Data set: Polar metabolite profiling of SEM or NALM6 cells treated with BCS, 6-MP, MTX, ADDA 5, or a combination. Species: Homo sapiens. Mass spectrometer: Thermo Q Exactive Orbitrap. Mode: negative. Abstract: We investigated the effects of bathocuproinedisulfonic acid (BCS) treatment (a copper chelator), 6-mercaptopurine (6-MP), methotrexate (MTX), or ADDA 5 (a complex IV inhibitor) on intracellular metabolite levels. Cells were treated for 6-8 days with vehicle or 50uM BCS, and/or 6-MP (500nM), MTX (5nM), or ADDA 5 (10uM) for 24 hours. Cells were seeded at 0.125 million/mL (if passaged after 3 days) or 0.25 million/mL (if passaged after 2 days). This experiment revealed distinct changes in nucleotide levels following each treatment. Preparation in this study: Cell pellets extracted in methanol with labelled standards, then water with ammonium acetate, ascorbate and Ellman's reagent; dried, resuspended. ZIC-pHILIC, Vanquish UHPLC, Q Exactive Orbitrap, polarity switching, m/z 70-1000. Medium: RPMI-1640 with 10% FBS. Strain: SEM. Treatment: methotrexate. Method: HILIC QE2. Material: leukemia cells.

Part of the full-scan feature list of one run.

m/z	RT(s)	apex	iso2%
305.063	720	7.7e5	-
221.940	720	6.3e5	-
132.996	720	6.2e5	-
154.949	720	5.9e5	-
149.956	720	4.8e5	-
300.914	720	4.7e5	-
278.016	720	4.2e5	-
304.012	720	2.6e5	-
376.895	720	2.2e5	-
299.917	721	6.0e5	-
617.155	721	2.8e5	-
364.053	722	1.3e6	-
88.991	722	5.5e5	-
88.991	722	4.7e5	-
110.972	722	4.3e5	-
263.052	722	4.2e5	-
200.966	722	2.7e5	-
588.077	723	2.4e5	-
219.063	723	6.1e5	-
292.068	723	5.1e5	-
210.973	728	2.7e5	-
96.960	729	2.4e6	-
206.003	732	3.2e5	-
409.044	733	3.8e5	-
594.928	734	3.2e5	15
231.015	734	3.0e5	-
272.041	734	2.2e5	-
235.010	735	7.9e5	-
320.063	735	5.1e5	-
443.027	735	3.1e5	-
392.904	736	3.0e5	15
186.006	737	7.1e5	-
402.996	737	5.4e5	-
142.016	737	4.6e5	-
363.088	737	3.9e5	-
611.115	737	3.8e5	-
251.962	738	7.6e5	-
504.931	738	1.6e6	13
460.052	738	8.3e5	-
442.018	739	3.5e5	-
